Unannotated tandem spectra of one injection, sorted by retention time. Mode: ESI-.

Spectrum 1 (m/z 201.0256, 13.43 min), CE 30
(59.014, 9999); (157.036, 771); (174.992, 521); (201.025, 1860)

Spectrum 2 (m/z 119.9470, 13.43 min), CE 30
(59.014, 2663); (61.988, 9999); (93.035, 440)

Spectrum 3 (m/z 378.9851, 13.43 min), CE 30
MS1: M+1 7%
(59.014, 1924); (61.988, 1831); (174.992, 1202); (217.003, 9999); (219.978, 846); (220.996, 1127);
(226.987, 586); (294.983, 418); (336.994, 644)

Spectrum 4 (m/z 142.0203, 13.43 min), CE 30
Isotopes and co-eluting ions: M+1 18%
(59.014, 9999)

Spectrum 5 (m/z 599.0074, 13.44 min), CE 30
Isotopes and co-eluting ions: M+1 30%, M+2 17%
(59.014, 1625); (61.988, 1297); (174.992, 783); (192.959, 660); (202.987, 962); (217.003, 9999);
(218.006, 622); (360.977, 575); (374.992, 4035); (375.997, 464)

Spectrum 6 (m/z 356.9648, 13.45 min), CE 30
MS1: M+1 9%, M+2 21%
(59.014, 3254); (174.992, 1444); (192.958, 4360); (194.955, 586); (201.025, 2844); (217.003, 9999)

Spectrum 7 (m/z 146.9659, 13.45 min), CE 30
(61.988, 9999)

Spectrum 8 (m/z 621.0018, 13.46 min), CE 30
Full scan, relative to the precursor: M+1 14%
(59.014, 1058); (61.988, 1243); (174.992, 523); (217.003, 9999); (218.007, 717); (374.992, 6196);
(375.996, 770)

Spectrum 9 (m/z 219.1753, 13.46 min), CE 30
(59.014, 9999); (60.017, 1133); (61.988, 1979); (174.992, 3723); (175.996, 1088); (178.985, 671);
(217.003, 2018); (219.175, 983)

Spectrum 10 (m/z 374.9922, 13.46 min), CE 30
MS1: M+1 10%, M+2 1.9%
(59.014, 2457); (174.992, 1992); (217.003, 9999); (218.006, 798)

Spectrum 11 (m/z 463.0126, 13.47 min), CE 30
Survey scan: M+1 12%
(59.014, 1273); (61.988, 1058); (174.992, 678); (217.003, 9999); (218.006, 745); (299.006, 762)

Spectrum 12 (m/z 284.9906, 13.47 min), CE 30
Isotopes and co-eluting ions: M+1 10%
(59.014, 9999); (61.988, 1110); (160.977, 798); (174.992, 3391); (201.026, 9364); (202.027, 4191);
(202.987, 8446); (203.023, 4182); (217.003, 3557); (283.264, 5288)

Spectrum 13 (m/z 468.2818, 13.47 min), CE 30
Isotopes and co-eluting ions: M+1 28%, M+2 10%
(59.014, 4016); (61.988, 9999); (141.017, 462); (406.288, 474)

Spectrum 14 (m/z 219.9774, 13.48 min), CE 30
(59.014, 9999); (60.017, 1534); (61.018, 797); (61.988, 4721); (174.992, 964); (175.996, 1396);
(177.001, 444); (178.985, 2309); (218.007, 1434)

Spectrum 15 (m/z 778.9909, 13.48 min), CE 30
(59.014, 1041); (61.988, 9999); (217.003, 4724); (374.992, 2956); (375.997, 401); (532.983, 1128)

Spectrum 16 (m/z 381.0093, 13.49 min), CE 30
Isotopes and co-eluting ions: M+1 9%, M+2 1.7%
(59.014, 1593); (174.992, 1128); (217.003, 9999); (218.006, 779)

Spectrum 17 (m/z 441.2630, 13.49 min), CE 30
(59.014, 1791); (61.988, 793); (174.992, 1081); (201.025, 1617); (202.987, 1471); (217.003, 9999);
(218.006, 559); (359.015, 1671); (360.017, 418); (360.976, 449)

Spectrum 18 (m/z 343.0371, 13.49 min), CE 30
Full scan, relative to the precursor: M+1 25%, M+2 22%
(59.014, 4448); (159.015, 573); (174.992, 544); (187.010, 450); (201.025, 9999); (202.027, 1578);
(202.987, 2092)

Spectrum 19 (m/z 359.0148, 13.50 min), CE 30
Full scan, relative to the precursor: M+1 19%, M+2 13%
(59.014, 3227); (174.992, 1776); (201.025, 2396); (202.027, 533); (202.987, 722); (217.003, 9999);
(218.006, 719)

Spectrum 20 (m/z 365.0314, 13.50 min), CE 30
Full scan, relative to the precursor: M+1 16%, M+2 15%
(59.014, 3532); (61.988, 1050); (174.992, 523); (201.025, 9999); (202.027, 1929); (202.987, 2400);
(203.022, 578); (217.003, 1778); (220.996, 809)

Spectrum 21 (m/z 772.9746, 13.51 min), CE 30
(59.014, 1299); (61.988, 2106); (141.016, 475); (174.992, 593); (217.003, 9999); (218.007, 684);
(374.992, 6044); (375.995, 831); (532.982, 936)

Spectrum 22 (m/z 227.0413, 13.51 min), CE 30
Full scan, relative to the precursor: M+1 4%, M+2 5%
(59.014, 9999); (167.020, 429)

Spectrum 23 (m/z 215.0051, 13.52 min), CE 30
(59.014, 9999); (174.992, 5248)

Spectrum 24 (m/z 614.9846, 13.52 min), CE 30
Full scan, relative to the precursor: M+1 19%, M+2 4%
(59.014, 892); (61.988, 716); (174.992, 498); (217.003, 9999); (218.006, 754); (374.992, 4882);
(375.996, 562); (532.981, 546)

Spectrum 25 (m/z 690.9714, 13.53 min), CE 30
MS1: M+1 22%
(59.014, 1335); (61.988, 3447); (82.954, 680); (141.016, 421); (174.992, 553); (217.003, 9999);
(218.006, 544); (374.992, 4404); (375.996, 587); (532.983, 550)

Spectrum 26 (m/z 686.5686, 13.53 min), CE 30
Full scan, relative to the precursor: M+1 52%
(61.988, 9999)

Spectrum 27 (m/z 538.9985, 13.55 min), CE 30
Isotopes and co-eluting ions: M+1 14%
(59.014, 2622); (61.988, 2822); (174.992, 755); (217.003, 9999); (218.006, 715); (374.992, 4157);
(375.996, 533)

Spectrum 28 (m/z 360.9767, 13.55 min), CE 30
(59.014, 4040); (174.992, 2259); (201.025, 1760); (202.027, 632); (202.987, 1855); (203.022, 663);
(217.003, 9999); (218.007, 1180)

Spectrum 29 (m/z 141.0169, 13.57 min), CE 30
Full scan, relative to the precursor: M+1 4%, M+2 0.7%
(59.014, 9999)

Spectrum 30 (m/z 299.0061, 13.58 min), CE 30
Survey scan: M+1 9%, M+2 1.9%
(59.014, 4819); (174.992, 2397); (217.003, 9999); (218.006, 806)

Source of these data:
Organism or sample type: Homo sapiens
Acquired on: Thermo Q Exactive Orbitrap
Study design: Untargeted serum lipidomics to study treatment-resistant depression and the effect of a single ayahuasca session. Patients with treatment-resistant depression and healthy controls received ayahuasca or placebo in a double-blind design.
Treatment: placebo
Material: blood serum
Clinical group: healthy control
Run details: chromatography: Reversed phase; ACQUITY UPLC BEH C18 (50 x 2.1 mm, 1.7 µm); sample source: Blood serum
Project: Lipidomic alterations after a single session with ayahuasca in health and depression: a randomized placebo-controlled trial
